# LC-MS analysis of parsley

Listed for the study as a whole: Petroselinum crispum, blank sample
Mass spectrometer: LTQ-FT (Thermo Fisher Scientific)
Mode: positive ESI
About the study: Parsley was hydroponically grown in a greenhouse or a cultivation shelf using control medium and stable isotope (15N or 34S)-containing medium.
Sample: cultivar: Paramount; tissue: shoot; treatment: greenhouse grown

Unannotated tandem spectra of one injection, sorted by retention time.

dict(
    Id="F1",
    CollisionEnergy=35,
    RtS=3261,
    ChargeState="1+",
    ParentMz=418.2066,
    mz=[283.951,400.130,134.999,256.093,337.279,409.016,388.194,401.192,254.028,193.084,355.143,330.275,399.371,271.933],
    abundance=[999,339,260,189,135,133,132,131,125,124,113,113,107,99]
)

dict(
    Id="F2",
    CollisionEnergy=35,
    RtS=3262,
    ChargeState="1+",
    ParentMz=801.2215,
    mz=[301.087,286.064,783.284],
    abundance=[999,90,59]
)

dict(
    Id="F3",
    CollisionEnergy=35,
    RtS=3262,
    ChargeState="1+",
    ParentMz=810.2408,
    mz=[522.172,271.049,521.099,272.057,520.134,519.230,273.071,274.156,792.194,435.077,561.235,562.228,434.086,436.105],
    abundance=[999,967,896,882,603,445,429,204,142,108,72,71,68,60]
)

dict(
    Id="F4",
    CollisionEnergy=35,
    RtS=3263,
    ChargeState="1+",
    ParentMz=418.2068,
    mz=[284.184,400.325,135.170,238.889,254.104,272.246,256.157,373.264,354.989,399.304,282.126,396.751,270.941,322.020],
    abundance=[999,633,409,215,194,190,188,174,162,160,143,131,130,125]
)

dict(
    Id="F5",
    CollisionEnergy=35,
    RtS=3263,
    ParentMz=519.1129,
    mz=[271.100,433.004,475.090],
    abundance=[999,214,35]
)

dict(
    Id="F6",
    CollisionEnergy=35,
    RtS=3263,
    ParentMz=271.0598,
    mz=[152.927,229.097,253.185,225.052,252.292,243.164,119.010,145.068,202.996,163.168,227.174,154.095,223.960,214.984],
    abundance=[999,580,367,301,181,166,142,132,116,102,94,66,66,53]
)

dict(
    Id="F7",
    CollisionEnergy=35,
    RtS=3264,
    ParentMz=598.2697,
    mz=[406.979,387.006,389.064,424.940,351.204,248.926,231.117,369.098,302.941,580.234,284.948,406.282,424.246,247.071],
    abundance=[999,974,760,461,441,395,388,374,207,185,164,162,127,125]
)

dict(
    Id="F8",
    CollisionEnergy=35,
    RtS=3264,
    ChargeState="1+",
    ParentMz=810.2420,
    mz=[522.198,521.063,271.093,272.077,520.157,273.071,519.162,274.144,792.034,434.075,435.092,562.302,478.157,561.332],
    abundance=[999,911,855,842,632,479,238,166,126,92,83,72,57,52]
)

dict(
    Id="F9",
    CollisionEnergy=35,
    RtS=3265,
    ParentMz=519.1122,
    mz=[271.053,433.063,475.121,501.159],
    abundance=[999,194,46,33]
)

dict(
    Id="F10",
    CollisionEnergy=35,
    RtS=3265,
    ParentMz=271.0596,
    mz=[152.951,229.101,253.129,225.025,211.092,243.255,252.121,203.132,144.944,119.105,256.029,120.934,154.011,227.072],
    abundance=[999,710,333,201,155,154,153,144,77,72,64,62,59,57]
)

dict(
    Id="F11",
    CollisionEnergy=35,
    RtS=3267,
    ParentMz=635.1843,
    mz=[271.052,433.026,255.047,503.016,301.184],
    abundance=[999,163,161,149,33]
)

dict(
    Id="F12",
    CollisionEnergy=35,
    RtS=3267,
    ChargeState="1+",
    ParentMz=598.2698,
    mz=[406.819,387.126,424.861,389.038,230.883,369.076,351.133,248.900,302.874,247.139,371.028,265.244,272.960,325.112],
    abundance=[999,920,903,852,571,518,509,453,287,219,192,140,128,125]
)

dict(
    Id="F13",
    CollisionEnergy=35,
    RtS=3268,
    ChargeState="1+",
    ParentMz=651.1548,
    mz=[271.036,519.079,565.164,433.060],
    abundance=[999,600,46,46]
)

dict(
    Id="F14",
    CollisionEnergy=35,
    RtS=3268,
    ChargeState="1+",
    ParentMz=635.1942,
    mz=[271.060,433.080,255.044,503.049],
    abundance=[999,153,117,103]
)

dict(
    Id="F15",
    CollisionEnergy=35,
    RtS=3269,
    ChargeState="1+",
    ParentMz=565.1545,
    mz=[271.048,433.036,317.091],
    abundance=[999,465,32]
)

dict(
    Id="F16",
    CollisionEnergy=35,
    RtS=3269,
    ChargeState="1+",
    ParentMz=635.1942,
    mz=[271.044,272.073,434.196,433.107,504.033,256.147,255.091,474.231],
    abundance=[999,880,183,103,101,81,77,37]
)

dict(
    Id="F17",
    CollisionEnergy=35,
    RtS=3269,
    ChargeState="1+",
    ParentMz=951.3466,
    mz=[933.106,519.169,789.148,271.178,775.301,907.073,703.465,403.200,771.642,804.396,835.638,641.707,499.525,483.096],
    abundance=[999,942,238,202,180,177,126,103,96,81,73,72,69,68]
)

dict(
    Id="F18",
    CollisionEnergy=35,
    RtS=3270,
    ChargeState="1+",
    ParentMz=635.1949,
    mz=[271.056,433.024,503.030,255.091],
    abundance=[999,149,78,73]
)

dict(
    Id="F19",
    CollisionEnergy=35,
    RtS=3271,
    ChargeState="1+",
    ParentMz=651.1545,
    mz=[271.037,520.080,272.071,519.075,566.105,434.154,476.172,433.003,404.114,634.217],
    abundance=[999,904,868,301,86,65,43,42,36,34]
)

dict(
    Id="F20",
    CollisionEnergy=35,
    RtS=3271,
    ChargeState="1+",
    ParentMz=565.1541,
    mz=[271.070,433.050,403.192],
    abundance=[999,415,36]
)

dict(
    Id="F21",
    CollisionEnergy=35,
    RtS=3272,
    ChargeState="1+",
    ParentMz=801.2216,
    mz=[301.081,302.044,784.263,286.277,287.072],
    abundance=[999,650,133,82,48]
)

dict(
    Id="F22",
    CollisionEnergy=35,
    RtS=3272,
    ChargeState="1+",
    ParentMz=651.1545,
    mz=[271.144,520.117,272.151,519.075,566.118,434.111,476.125,404.205],
    abundance=[999,737,707,281,71,58,46,31]
)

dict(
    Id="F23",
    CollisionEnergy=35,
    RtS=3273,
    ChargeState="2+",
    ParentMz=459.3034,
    mz=[441.303,534.187,490.289,578.499,446.356,225.080,176.870,371.470,323.082,271.019,397.271,401.652,265.079,523.324],
    abundance=[999,802,778,720,699,516,430,402,388,386,314,303,286,286]
)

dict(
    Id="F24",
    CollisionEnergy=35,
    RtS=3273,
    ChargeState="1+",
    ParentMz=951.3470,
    mz=[933.083,519.061,775.296,926.772,271.062,623.987,907.284,821.223,543.125,641.230,433.286,789.555,935.604,757.217],
    abundance=[999,996,190,160,108,102,94,90,87,80,77,73,72,68]
)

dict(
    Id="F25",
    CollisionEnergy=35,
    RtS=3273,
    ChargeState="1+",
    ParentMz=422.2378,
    mz=[269.027,404.044,399.249,378.218,162.999,394.313,144.855,404.985,413.273,290.194,332.219,362.219,389.864,386.432],
    abundance=[999,629,290,209,206,203,184,158,155,151,149,148,130,114]
)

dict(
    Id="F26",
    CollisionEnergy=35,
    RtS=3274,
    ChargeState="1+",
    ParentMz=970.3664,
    mz=[520.276,448.106,951.730,303.370,926.354,301.159,806.017,357.993,917.961,870.190,754.353,534.515,271.205,302.124],
    abundance=[999,964,932,886,842,766,691,634,610,604,523,403,346,346]
)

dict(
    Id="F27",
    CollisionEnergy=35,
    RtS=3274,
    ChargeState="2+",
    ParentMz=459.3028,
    mz=[446.230,490.211,534.338,441.272,411.071,402.454,476.308,499.095,578.555,520.107,177.054,425.164,353.085,220.979],
    abundance=[999,712,649,353,334,325,276,241,214,212,196,163,145,141]
)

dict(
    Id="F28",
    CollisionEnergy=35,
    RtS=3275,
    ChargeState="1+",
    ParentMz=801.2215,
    mz=[301.084,302.062,286.095,287.182,784.371],
    abundance=[999,688,98,76,72]
)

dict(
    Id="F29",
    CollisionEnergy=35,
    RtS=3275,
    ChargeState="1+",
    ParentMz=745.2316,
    mz=[271.107,433.077,583.279,727.133],
    abundance=[999,186,127,61]
)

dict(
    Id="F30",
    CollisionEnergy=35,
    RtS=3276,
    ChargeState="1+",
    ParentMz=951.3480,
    mz=[453.238,935.144,801.263,519.050,495.186,791.154,909.340,597.144,435.161,917.302,704.917,615.168,639.401,621.389],
    abundance=[999,759,290,209,171,165,151,149,147,129,129,97,89,83]
)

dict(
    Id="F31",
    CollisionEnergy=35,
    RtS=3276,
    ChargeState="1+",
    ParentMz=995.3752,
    mz=[519.134,951.249,433.023,747.411,977.360,729.399],
    abundance=[999,80,74,73,50,39]
)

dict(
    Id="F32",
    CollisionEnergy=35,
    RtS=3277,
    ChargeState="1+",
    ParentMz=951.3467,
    mz=[935.262,453.069,519.141,916.795,791.403,801.316,596.969,773.210,579.297,639.309,295.337,495.050,806.449,815.261],
    abundance=[999,612,301,215,212,198,178,166,150,133,129,109,105,101]
)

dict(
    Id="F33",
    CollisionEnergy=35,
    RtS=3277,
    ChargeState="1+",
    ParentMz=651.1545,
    mz=[271.065,272.108,521.225,273.105,520.303,519.088,635.093,567.148,566.153,435.161,477.270,434.207,491.232],
    abundance=[999,793,768,564,440,209,127,80,55,49,45,33,31]
)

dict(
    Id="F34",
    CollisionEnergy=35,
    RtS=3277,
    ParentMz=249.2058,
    mz=[172.985,231.090,116.977,174.813,101.022,102.967,203.064,189.056,193.070,207.033,213.174],
    abundance=[999,261,118,81,74,67,67,58,54,36,36]
)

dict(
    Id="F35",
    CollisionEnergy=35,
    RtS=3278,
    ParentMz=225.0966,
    mz=[207.068,209.089,165.058,183.957,192.956,189.164,183.016,179.048,147.082,166.937,104.932,166.001,197.169,141.004],
    abundance=[999,382,270,174,171,162,136,132,127,127,124,124,115,101]
)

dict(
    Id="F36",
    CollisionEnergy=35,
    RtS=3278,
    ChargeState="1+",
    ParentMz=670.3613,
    mz=[272.085,271.055,434.166,433.075,652.483,507.971,651.743,297.088,489.921,314.303],
    abundance=[999,976,376,181,135,106,67,57,43,35]
)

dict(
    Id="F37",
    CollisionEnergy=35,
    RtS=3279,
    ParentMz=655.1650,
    mz=[287.084,368.945,207.122,637.435,328.884,270.990,611.277,522.388,350.980,636.576,273.264,619.104,601.331,521.175],
    abundance=[999,796,762,194,108,81,76,76,74,67,42,37,35,35]
)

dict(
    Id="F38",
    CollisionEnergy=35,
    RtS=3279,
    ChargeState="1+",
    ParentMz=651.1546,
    mz=[271.038,521.114,272.067,273.075,520.223,519.048,567.101,635.246,435.066,634.305,433.157,477.314,609.222,566.154],
    abundance=[999,820,698,558,442,175,123,84,68,67,53,42,33,32]
)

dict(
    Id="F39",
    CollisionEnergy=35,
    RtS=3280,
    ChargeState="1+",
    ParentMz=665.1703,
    mz=[285.076,533.121,579.079,646.980,447.016,489.144,417.223],
    abundance=[999,543,90,73,50,50,35]
)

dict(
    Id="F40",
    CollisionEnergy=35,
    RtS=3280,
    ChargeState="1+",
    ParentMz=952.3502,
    mz=[934.144,520.155,908.420,501.872,433.226,518.975,271.214,677.854,920.307,899.468,890.423,758.635,643.670,548.552],
    abundance=[999,307,262,155,137,123,112,80,73,69,67,48,47,47]
)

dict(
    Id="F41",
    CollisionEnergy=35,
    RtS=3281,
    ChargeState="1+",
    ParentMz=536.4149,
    mz=[374.346,356.439,518.387,500.448,482.483,440.364],
    abundance=[999,153,128,106,48,33]
)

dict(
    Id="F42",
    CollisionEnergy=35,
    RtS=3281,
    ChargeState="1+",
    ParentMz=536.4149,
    mz=[374.396,375.341,356.409,518.395,500.451,519.397,501.503,482.430,483.462,440.433],
    abundance=[999,577,124,120,108,92,79,44,36,33]
)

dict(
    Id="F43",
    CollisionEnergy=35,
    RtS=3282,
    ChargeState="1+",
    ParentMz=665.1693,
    mz=[285.118,533.118,579.134,446.998,489.179,646.523],
    abundance=[999,478,77,52,45,31]
)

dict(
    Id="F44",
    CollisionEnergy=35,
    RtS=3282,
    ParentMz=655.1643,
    mz=[207.098,287.114,369.113,637.231,273.225,608.262,329.209,272.159,611.268,271.130,588.534,618.947,395.165,610.433],
    abundance=[999,760,727,301,203,119,95,77,72,63,57,55,48,47]
)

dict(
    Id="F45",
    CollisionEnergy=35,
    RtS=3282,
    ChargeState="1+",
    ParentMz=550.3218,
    mz=[302.086,301.083,464.174,497.018,532.196,463.103,514.510,533.471,269.031,506.107,335.224,203.216,482.728],
    abundance=[999,552,313,136,106,70,63,53,40,40,35,34,33]
)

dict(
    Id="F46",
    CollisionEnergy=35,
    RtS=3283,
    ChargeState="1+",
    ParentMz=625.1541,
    mz=[287.145,339.110,329.107,177.076,607.148,395.126,606.494,301.166,353.061],
    abundance=[999,811,346,258,158,74,38,36,32]
)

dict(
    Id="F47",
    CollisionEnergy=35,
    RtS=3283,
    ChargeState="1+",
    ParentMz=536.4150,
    mz=[374.412,375.383,356.395,518.379,500.356,519.423,501.452,482.401,440.398],
    abundance=[999,482,134,127,115,74,73,51,37]
)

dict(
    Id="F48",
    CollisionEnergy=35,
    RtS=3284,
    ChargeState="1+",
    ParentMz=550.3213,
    mz=[302.052,301.079,532.150,464.215,514.244,497.005,462.744,203.024,533.178,506.388,505.448,335.096],
    abundance=[999,645,215,158,118,107,90,53,52,48,38,35]
)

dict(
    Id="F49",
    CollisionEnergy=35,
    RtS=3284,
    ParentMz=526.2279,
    mz=[309.127,508.145,344.708,271.070,379.951,491.344,482.686,509.005,467.359,164.927,428.853,364.160,465.041,272.144],
    abundance=[999,441,258,177,105,99,83,81,74,71,68,59,54,54]
)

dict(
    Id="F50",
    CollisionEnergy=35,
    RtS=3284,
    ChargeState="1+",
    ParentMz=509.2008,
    mz=[491.347,465.289,300.978,420.398,344.846,325.150,451.224,475.380,427.512,464.126,287.172,229.240,481.474,407.383],
    abundance=[999,342,298,193,176,172,145,143,135,133,95,90,87,87]
)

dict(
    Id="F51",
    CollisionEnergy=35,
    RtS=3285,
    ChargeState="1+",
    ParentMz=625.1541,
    mz=[287.097,339.113,177.026,329.171,607.043,395.178,321.045,365.124],
    abundance=[999,913,292,286,206,82,34,32]
)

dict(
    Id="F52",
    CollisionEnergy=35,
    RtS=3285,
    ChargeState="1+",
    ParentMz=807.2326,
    mz=[519.060,271.014,559.186,433.058,789.189],
    abundance=[999,984,120,74,34]
)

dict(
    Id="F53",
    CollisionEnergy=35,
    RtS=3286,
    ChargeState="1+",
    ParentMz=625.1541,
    mz=[608.119,287.028,340.097,288.108,329.065,330.224,338.923,396.196,177.981,176.943,395.229,450.381,572.068,432.228],
    abundance=[999,887,659,637,592,588,414,397,342,260,161,158,152,133]
)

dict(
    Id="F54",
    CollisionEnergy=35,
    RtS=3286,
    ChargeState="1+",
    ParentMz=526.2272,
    mz=[309.133,508.238,344.781,271.117,491.018,508.959,482.506,272.004,291.065,165.103,362.255,380.076,516.713,474.239],
    abundance=[999,785,334,264,232,231,200,170,160,154,152,119,97,69]
)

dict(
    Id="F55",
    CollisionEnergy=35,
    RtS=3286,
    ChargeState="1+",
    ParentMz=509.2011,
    mz=[491.185,451.197,465.364,421.470,365.094,301.150,492.136,347.302,375.061,345.332,395.121,243.030,411.684,449.501],
    abundance=[999,524,371,287,236,195,184,169,167,167,163,157,147,140]
)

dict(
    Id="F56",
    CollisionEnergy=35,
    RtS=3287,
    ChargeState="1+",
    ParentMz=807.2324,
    mz=[271.021,519.056,559.303,433.139,789.175],
    abundance=[999,988,144,58,32]
)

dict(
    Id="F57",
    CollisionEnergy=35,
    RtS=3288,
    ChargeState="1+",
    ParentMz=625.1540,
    mz=[608.110,329.115,330.151,287.143,288.051,338.948,450.176,340.093,396.225,176.944,432.311,395.085,572.240,488.181],
    abundance=[999,854,645,502,389,378,345,293,259,252,222,208,205,203]
)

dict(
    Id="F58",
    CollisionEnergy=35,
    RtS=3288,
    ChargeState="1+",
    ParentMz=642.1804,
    mz=[624.407,623.412,610.122,612.356,509.259,287.309,477.490,495.442,598.383,394.391,553.408,577.128,479.913,215.161],
    abundance=[999,816,676,347,273,273,246,243,224,221,220,220,219,218]
)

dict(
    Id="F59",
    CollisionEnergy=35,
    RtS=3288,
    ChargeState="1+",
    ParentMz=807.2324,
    mz=[271.055,520.201,519.075,272.055,560.262,559.138,313.218,542.116,434.071,790.288,722.145],
    abundance=[999,939,618,583,173,59,43,41,37,35,30]
)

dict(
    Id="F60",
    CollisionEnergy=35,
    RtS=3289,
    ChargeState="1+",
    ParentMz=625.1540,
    mz=[609.336,583.414,331.225,397.199,329.063,287.122,330.317,288.226,341.025,595.148,608.655,451.169,340.099,289.157],
    abundance=[999,914,610,387,368,347,331,300,288,273,270,267,249,236]
)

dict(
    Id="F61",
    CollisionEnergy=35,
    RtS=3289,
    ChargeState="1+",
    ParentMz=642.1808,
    mz=[624.091,624.702,561.375,632.980,627.122,610.536,411.321,615.341,598.411,593.464,580.214,605.959,551.157,480.314],
    abundance=[999,456,338,305,283,228,212,207,199,197,193,187,187,186]
)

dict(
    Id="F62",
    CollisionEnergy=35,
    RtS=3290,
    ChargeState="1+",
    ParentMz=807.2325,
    mz=[271.049,520.169,519.069,272.106,560.302,559.554,790.255,433.261,542.263],
    abundance=[999,993,650,633,151,109,80,42,31]
)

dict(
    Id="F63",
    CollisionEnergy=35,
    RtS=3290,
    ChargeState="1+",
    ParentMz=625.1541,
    mz=[609.231,330.072,583.372,329.081,287.137,464.964,397.194,331.242,595.245,489.237,567.167,451.443,288.113,289.319],
    abundance=[999,311,261,250,242,215,168,166,154,151,122,115,107,104]
)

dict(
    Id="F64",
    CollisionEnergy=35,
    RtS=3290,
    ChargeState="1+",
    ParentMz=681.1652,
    mz=[301.101,549.142,286.070,595.047,463.089,505.090],
    abundance=[999,501,85,67,36,31]
)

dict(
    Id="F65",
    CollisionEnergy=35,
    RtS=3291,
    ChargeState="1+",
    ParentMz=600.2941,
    mz=[308.063,453.280,179.049,293.266,582.304,368.244,471.161,275.254,233.197,291.171,525.312,436.223],
    abundance=[999,981,437,213,189,176,146,117,57,51,44,36]
)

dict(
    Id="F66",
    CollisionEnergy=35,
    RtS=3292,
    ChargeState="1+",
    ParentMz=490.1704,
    mz=[473.293,472.661,471.742,423.340,444.408,312.224,301.098,462.274,385.380,480.765,454.389,455.205,440.124,341.219],
    abundance=[999,412,167,124,118,98,92,91,83,82,73,72,69,61]
)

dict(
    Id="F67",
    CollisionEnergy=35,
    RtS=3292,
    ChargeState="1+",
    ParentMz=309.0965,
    mz=[146.918,164.958,291.058,137.051,108.890,273.073],
    abundance=[999,386,285,157,52,36]
)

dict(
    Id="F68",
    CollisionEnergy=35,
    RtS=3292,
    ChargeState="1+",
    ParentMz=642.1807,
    mz=[625.315,624.628,611.276,599.342,385.317,480.796,456.072,576.574,593.303,583.472,384.169,473.344,218.243,601.081],
    abundance=[999,844,819,363,341,268,221,209,164,143,137,134,131,131]
)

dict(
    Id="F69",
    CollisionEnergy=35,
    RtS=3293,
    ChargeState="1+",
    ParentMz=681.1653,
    mz=[301.153,549.037,286.147,595.034,463.169,505.135,433.191],
    abundance=[999,515,85,50,49,36,35]
)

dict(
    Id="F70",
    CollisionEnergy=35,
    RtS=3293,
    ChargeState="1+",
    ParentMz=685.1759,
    mz=[317.186,369.140,207.089,271.049,359.154,667.252,666.615,479.262,303.148,351.134,433.142,302.129,631.355,523.255],
    abundance=[999,683,480,416,201,99,97,60,52,45,38,36,35,33]
)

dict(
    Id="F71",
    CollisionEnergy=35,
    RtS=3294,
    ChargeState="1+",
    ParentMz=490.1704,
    mz=[473.281,472.570,308.732,471.452,462.118,360.901,476.323,394.037,427.313,209.137,233.110,454.300,353.088,429.841],
    abundance=[999,237,121,104,90,57,55,48,48,45,42,40,36,35]
)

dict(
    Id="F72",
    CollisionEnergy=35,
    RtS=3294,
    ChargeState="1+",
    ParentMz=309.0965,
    mz=[146.942,165.006,291.060,137.082,109.039],
    abundance=[999,300,244,105,38]
)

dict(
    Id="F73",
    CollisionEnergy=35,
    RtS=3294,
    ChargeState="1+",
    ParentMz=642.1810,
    mz=[625.122,611.304,480.683,599.386,583.180,615.228,395.202,417.151,602.976,634.577,623.676,309.346,525.425,386.402],
    abundance=[999,772,236,236,192,165,153,144,122,109,105,103,102,88]
)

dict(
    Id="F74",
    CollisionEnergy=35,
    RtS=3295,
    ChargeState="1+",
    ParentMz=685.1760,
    mz=[317.060,369.011,207.091,271.104,359.173,667.059,479.101,433.118,302.140,425.152,666.190,351.151,648.949,285.025],
    abundance=[999,828,590,433,169,160,92,69,61,54,43,43,41,38]
)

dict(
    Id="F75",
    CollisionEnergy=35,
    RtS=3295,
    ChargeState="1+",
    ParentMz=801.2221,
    mz=[301.073,286.081],
    abundance=[999,73]
)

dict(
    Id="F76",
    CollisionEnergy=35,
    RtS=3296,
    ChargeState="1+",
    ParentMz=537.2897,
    mz=[374.414,375.346,500.415,518.338,501.465,519.497,357.395,483.492],
    abundance=[999,375,103,78,70,64,45,31]
)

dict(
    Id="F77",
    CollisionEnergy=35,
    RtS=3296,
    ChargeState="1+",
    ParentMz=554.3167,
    mz=[519.141,536.396,500.931,537.185,309.233,289.077,517.681,518.519,495.361,494.533,270.851,354.937,545.075,420.270],
    abundance=[999,739,307,259,233,194,155,150,146,125,118,90,77,76]
)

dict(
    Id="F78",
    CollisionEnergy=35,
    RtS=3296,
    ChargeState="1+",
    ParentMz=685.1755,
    mz=[271.062,318.051,317.111,207.090,272.143,368.961,370.143,208.079,668.133,667.261,433.252,360.149,434.097,523.398],
    abundance=[999,645,637,464,451,444,385,286,196,166,126,113,107,92]
)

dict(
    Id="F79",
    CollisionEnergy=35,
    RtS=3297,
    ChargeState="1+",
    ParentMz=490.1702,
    mz=[473.268,474.182,146.826,455.271,426.309,338.853,165.079,453.301,431.447,310.041,385.322,280.326,270.241,213.174],
    abundance=[999,274,248,153,95,91,87,86,68,67,66,61,61,53]
)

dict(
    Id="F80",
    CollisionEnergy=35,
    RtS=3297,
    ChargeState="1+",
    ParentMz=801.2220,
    mz=[301.074,286.074],
    abundance=[999,75]
)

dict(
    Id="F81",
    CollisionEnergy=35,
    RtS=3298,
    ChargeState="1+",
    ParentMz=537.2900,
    mz=[374.349,356.430,518.374,500.481,519.407,501.528,482.374,440.287,464.488],
    abundance=[999,154,133,115,61,51,40,38,33]
)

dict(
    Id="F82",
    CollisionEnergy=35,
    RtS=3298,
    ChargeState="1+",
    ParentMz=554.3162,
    mz=[536.726,519.187,518.545,288.915,501.194,483.075,495.139,423.307,309.127,357.351,473.436,534.410,527.431,451.293],
    abundance=[999,783,460,241,196,86,84,72,64,48,42,37,36,36]
)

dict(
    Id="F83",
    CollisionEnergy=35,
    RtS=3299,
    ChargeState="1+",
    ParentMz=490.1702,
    mz=[473.229,474.145,476.080,310.019,472.460,309.164,315.162,339.204,437.922,482.133,387.166,147.034,291.289,347.654],
    abundance=[999,739,303,270,243,173,167,158,131,112,108,101,96,88]
)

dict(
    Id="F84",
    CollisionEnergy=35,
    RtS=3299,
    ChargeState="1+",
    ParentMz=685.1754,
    mz=[271.043,317.075,207.065,318.140,272.134,369.076,370.167,208.156,668.226,359.159,433.041,434.125,667.107,360.230],
    abundance=[999,684,635,518,475,448,425,274,221,208,197,166,150,118]
)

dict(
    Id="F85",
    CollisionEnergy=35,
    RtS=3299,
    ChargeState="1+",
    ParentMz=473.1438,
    mz=[455.197,429.381,428.087,430.398,309.993,407.941,403.276,427.117,288.155,454.286,293.313,304.103,180.208,218.079],
    abundance=[999,491,342,198,197,192,182,173,155,154,149,147,139,134]
)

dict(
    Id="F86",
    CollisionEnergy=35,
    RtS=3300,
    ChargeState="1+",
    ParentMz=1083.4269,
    mz=[921.215,518.960,1039.376,835.135,954.304,433.025,903.278,1065.060,673.255,581.904,678.051,917.513,1049.448,918.917],
    abundance=[999,531,448,164,141,132,110,106,100,70,65,63,63,62]
)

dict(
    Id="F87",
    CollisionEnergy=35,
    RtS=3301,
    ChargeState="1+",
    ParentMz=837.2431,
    mz=[301.061,549.065,286.044,463.131,258.015,505.162,589.192],
    abundance=[999,962,133,120,64,44,43]
)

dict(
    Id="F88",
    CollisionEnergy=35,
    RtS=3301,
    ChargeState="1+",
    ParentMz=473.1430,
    mz=[455.303,413.202,329.401,454.298,336.032,309.014,297.138,311.296,353.067,401.328,396.483,446.231,253.172,266.995],
    abundance=[999,347,302,275,259,233,223,206,185,178,170,164,150,135]
)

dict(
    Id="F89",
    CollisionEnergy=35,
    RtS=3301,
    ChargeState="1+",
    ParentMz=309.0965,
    mz=[147.958,146.938,292.094,292.972,164.907,102.985,165.958,291.244,96.929],
    abundance=[999,987,408,246,147,112,101,68,40]
)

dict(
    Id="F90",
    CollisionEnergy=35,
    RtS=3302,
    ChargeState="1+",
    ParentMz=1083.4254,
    mz=[921.108,519.168,1039.298,903.284,433.245,1065.013,379.089,936.390,681.124,673.382,954.160,655.184,385.206,769.633],
    abundance=[999,542,292,212,184,166,76,70,64,63,57,45,40,40]
)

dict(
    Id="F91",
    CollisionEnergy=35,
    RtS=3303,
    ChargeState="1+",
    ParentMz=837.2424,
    mz=[301.098,549.153,286.019,463.015,589.135,258.040,505.085],
    abundance=[999,928,115,94,59,52,42]
)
